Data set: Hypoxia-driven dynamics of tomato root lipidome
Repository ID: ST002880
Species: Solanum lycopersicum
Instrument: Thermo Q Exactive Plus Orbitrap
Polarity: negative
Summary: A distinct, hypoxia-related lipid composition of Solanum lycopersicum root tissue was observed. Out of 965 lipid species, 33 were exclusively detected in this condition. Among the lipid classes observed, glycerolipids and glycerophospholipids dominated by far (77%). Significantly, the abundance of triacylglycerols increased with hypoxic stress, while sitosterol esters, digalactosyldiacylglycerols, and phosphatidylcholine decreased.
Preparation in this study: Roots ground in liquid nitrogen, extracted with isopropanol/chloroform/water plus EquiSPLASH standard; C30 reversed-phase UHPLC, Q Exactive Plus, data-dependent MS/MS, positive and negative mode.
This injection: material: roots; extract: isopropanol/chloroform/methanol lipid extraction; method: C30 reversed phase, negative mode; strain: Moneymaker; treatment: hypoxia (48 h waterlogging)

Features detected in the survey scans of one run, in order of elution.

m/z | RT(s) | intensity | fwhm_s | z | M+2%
112.9803 | 113 | 1.0e5 | 27 | - | -
115.9319 | 113 | 6.0e4 | 10 | - | -
426.2653 | 115 | 5.1e5 | 14 | 1 | -
472.2706 | 115 | 3.2e5 | 11 | 1 | 80
102.9306 | 115 | 3.0e5 | 73 | - | -
115.9150 | 115 | 2.7e5 | 46 | - | -
194.9293 | 115 | 1.8e5 | 142 | - | -
144.9282 | 115 | 1.6e5 | 48 | - | -
243.1965 | 115 | 8.6e4 | 22 | - | -
159.9817 | 115 | 7.8e4 | 48 | - | -
220.8771 | 115 | 7.4e4 | 46 | - | -
207.9307 | 115 | 7.4e4 | 53 | - | -
195.9236 | 115 | 6.7e4 | 37 | - | -
144.9307 | 115 | 6.6e4 | 24 | - | -
183.9337 | 115 | 6.2e4 | 16 | - | -
315.7713 | 115 | 6.0e4 | 19 | - | -
343.1741 | 115 | 5.6e4 | 8 | - | -
161.9176 | 115 | 5.5e4 | 24 | - | -
360.9736 | 116 | 2.5e5 | 29 | 1 | -
291.1605 | 116 | 2.5e5 | 25 | 1 | -
358.9765 | 116 | 2.4e5 | 27 | - | -
299.1502 | 116 | 2.2e5 | 22 | - | -
190.9205 | 116 | 2.0e5 | 242 | - | -
312.9711 | 116 | 1.7e5 | 29 | - | -
296.2313 | 116 | 1.0e5 | 10 | - | -
346.1451 | 116 | 7.2e4 | 11 | - | -
146.9377 | 118 | 1.3e5 | 151 | - | -
116.9330 | 118 | 6.0e4 | 29 | - | -
115.9593 | 119 | 2.2e5 | 13 | - | -
113.0232 | 119 | 1.4e5 | 13 | - | -
112.9802 | 119 | 9.9e4 | 29 | - | -
164.8946 | 119 | 6.1e4 | 19 | - | -
116.9237 | 121 | 1.4e5 | 30 | - | -
116.9212 | 121 | 9.6e4 | 51 | - | -
144.8669 | 123 | 1.2e5 | 18 | - | -
112.9462 | 123 | 7.6e4 | 35 | - | -
112.9810 | 123 | 5.9e4 | 25 | - | -
115.8794 | 124 | 1.7e5 | 13 | - | -
373.1691 | 124 | 8.2e4 | 25 | - | -
566.3369 | 126 | 7.1e4 | 21 | - | -
422.2304 | 126 | 5.9e4 | 25 | - | -
416.3748 | 127 | 7.0e4 | 16 | - | -
100.9245 | 131 | 6.6e5 | 11 | - | -
383.1867 | 132 | 3.9e5 | 32 | - | -
250.1449 | 132 | 3.2e5 | 29 | - | -
115.9591 | 132 | 1.6e5 | 11 | - | -
144.9778 | 132 | 9.7e4 | 11 | - | -
438.1352 | 132 | 6.6e4 | 25 | - | -
115.9234 | 134 | 1.9e5 | 64 | - | -
174.9255 | 134 | 9.3e4 | 46 | - | -
526.3151 | 135 | 2.0e5 | 19 | - | -
293.2124 | 137 | 3.5e5 | 30 | - | -
305.2158 | 137 | 6.5e4 | 22 | - | -
667.0625 | 137 | 5.9e4 | 18 | - | -
441.2528 | 137 | 5.8e4 | 17 | - | -
115.9405 | 138 | 7.3e4 | 89 | - | -
115.9601 | 140 | 1.9e5 | 27 | - | -
144.9792 | 140 | 1.1e5 | 22 | - | -
433.1810 | 140 | 8.4e4 | 29 | - | -
191.9189 | 140 | 7.0e4 | 67 | - | -
295.1375 | 140 | 6.4e4 | 25 | - | -
297.2437 | 142 | 6.5e4 | 16 | - | -
147.9261 | 142 | 6.5e4 | 10 | - | -
438.2627 | 143 | 1.5e5 | 22 | - | -
193.9309 | 143 | 7.7e4 | 29 | - | -
295.8669 | 145 | 6.4e4 | 70 | - | -
173.9254 | 146 | 6.6e5 | 119 | - | -
251.1482 | 146 | 6.7e4 | 30 | - | -
112.9459 | 146 | 5.5e4 | 16 | - | -
358.8262 | 148 | 5.5e4 | 67 | - | -
143.9358 | 150 | 9.4e4 | 134 | - | -
571.2892 | 150 | 8.5e4 | 18 | 1 | -
115.8796 | 151 | 1.6e5 | 8 | - | -
115.9608 | 151 | 1.5e5 | 24 | - | -
116.9237 | 151 | 1.2e5 | 10 | - | -
144.9802 | 151 | 1.0e5 | 22 | - | -
144.8668 | 151 | 1.0e5 | 10 | - | -
100.9246 | 153 | 6.3e5 | 22 | - | -
130.9278 | 153 | 4.1e5 | 19 | - | -
146.9302 | 154 | 1.6e5 | 186 | - | -
384.1902 | 154 | 7.3e4 | 30 | - | -
120.9213 | 156 | 6.7e4 | 49 | - | -
269.2125 | 158 | 1.3e5 | 41 | 1 | -
548.2996 | 158 | 5.6e4 | 45 | - | -
144.9781 | 159 | 1.1e5 | 43 | - | -
134.9206 | 161 | 2.5e5 | 27 | - | -
446.0830 | 161 | 7.2e4 | 14 | - | -
100.9245 | 162 | 6.8e5 | 11 | - | -
116.9691 | 162 | 8.6e4 | 24 | - | -
112.9882 | 162 | 7.2e4 | 16 | - | -
416.3747 | 162 | 6.5e4 | 18 | - | -
116.8858 | 166 | 9.4e4 | 84 | - | -
132.8723 | 166 | 5.7e4 | 129 | - | -
158.9822 | 166 | 5.7e4 | 13 | - | -
371.8860 | 167 | 1.4e5 | 56 | - | -
483.2731 | 167 | 8.9e4 | 40 | 1 | -
337.2058 | 170 | 1.4e5 | 13 | - | -
103.9299 | 170 | 6.5e4 | 54 | - | -
339.2001 | 172 | 5.1e5 | 43 | 1 | 6
130.9278 | 172 | 4.3e5 | 29 | - | -
